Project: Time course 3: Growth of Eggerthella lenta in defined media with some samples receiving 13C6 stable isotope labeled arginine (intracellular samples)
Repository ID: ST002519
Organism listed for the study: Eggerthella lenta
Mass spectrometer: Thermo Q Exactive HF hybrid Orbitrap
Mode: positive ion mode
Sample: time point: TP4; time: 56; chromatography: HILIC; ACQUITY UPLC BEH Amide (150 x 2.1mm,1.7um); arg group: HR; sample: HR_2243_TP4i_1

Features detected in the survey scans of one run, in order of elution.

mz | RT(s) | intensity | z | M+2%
228.0224 | 461 | 6.0e5 | - | -
118.0883 | 461 | 4.6e5 | 1 | 9
298.0254 | 461 | 2.5e5 | - | -
434.0002 | 461 | 8.6e4 | - | -
230.0377 | 461 | 7.9e4 | - | -
158.0308 | 461 | 6.2e4 | - | -
189.0870 | 461 | 5.3e4 | - | -
89.0710 | 461 | 5.0e4 | - | -
121.0706 | 461 | 4.2e4 | - | -
165.1316 | 462 | 2.8e5 | 1 | -
296.0096 | 462 | 2.6e5 | - | -
301.0264 | 462 | 1.9e5 | - | -
224.1341 | 462 | 1.8e5 | - | -
331.1692 | 462 | 5.9e4 | - | -
148.0985 | 462 | 7.0e5 | 1 | -
223.1303 | 462 | 1.4e5 | - | -
120.7135 | 462 | 9.3e4 | - | -
370.0843 | 462 | 6.4e4 | - | -
437.0014 | 462 | 5.8e4 | - | -
90.0914 | 462 | 5.4e4 | - | -
504.9890 | 462 | 5.1e4 | - | -
365.0678 | 462 | 4.3e4 | - | -
214.1054 | 463 | 5.1e5 | - | -
122.0845 | 463 | 3.6e5 | - | -
111.0918 | 463 | 3.5e5 | - | -
104.0707 | 463 | 2.0e5 | - | -
85.0761 | 463 | 1.5e5 | - | -
115.7204 | 463 | 1.2e5 | - | -
116.4227 | 463 | 1.2e5 | - | -
74.0602 | 463 | 1.1e5 | - | -
334.1700 | 463 | 1.0e5 | - | -
143.1180 | 463 | 8.4e4 | - | -
115.7181 | 463 | 8.3e4 | - | -
329.1533 | 463 | 8.1e4 | - | -
121.4625 | 463 | 7.5e4 | - | -
499.9723 | 463 | 6.8e4 | - | -
157.0974 | 463 | 6.7e4 | - | -
297.0800 | 463 | 6.7e4 | - | -
438.0720 | 463 | 5.7e4 | - | -
200.1642 | 463 | 5.4e4 | - | -
138.0527 | 463 | 2.0e5 | - | -
180.0749 | 463 | 6.3e4 | - | -
143.0696 | 464 | 2.0e5 | - | -
198.1769 | 464 | 1.6e5 | - | -
84.0809 | 464 | 1.6e5 | - | -
75.0935 | 464 | 5.6e4 | - | -
159.0267 | 464 | 4.3e4 | - | -
136.0620 | 465 | 1.5e5 | - | -
196.1591 | 465 | 1.5e5 | - | -
175.1193 | 465 | 1.5e5 | - | -
83.0605 | 465 | 1.3e5 | - | -
158.1654 | 465 | 4.2e4 | - | -
77.0390 | 465 | 6.4e5 | 1 | -
165.0637 | 465 | 9.3e4 | - | -
119.0858 | 465 | 7.1e4 | - | -
250.1779 | 465 | 6.0e4 | - | -
214.2044 | 465 | 5.7e4 | - | -
216.9232 | 465 | 5.6e4 | - | -
139.0976 | 465 | 5.4e4 | - | -
179.1238 | 465 | 5.3e4 | - | -
252.0455 | 465 | 4.7e4 | - | -
90.0551 | 467 | 3.0e5 | - | -
60.0446 | 467 | 2.1e5 | - | -
229.1554 | 467 | 9.8e4 | - | -
214.1274 | 467 | 5.6e4 | - | -
214.1089 | 467 | 2.6e5 | - | -
243.9425 | 467 | 6.5e4 | - | -
157.0838 | 467 | 5.8e4 | - | -
196.1616 | 468 | 2.3e5 | - | -
198.1769 | 468 | 2.2e5 | - | -
98.0714 | 468 | 1.3e5 | - | -
214.0579 | 468 | 1.0e5 | - | -
77.0389 | 468 | 6.3e5 | - | -
95.0493 | 468 | 2.6e5 | - | -
216.0810 | 468 | 1.1e5 | - | -
116.1071 | 468 | 1.1e5 | - | -
139.0980 | 468 | 7.6e4 | - | -
196.1189 | 468 | 6.5e4 | - | -
80.9479 | 468 | 4.8e4 | - | -
88.0758 | 469 | 2.0e5 | - | -
196.1801 | 469 | 1.7e5 | - | -
107.9669 | 469 | 1.2e5 | - | -
214.9775 | 469 | 9.5e4 | - | -
213.2077 | 469 | 9.0e4 | - | -
91.0543 | 469 | 6.0e4 | - | -
372.8824 | 469 | 5.3e4 | - | -
70.0653 | 470 | 5.8e5 | - | -
164.9301 | 470 | 8.2e4 | - | -
196.1529 | 470 | 6.8e4 | - | -
304.8945 | 470 | 1.3e5 | - | -
162.9072 | 470 | 6.3e4 | - | -
214.2118 | 470 | 4.5e4 | - | -
122.0813 | 471 | 6.8e5 | 1 | -
60.0446 | 471 | 2.9e5 | - | -
214.1500 | 471 | 2.1e5 | - | -
102.1279 | 471 | 1.9e5 | - | -
198.1814 | 471 | 1.1e5 | - | -
214.1225 | 471 | 7.6e4 | - | -
214.1377 | 471 | 5.3e4 | - | -
78.0422 | 471 | 4.7e4 | - | -
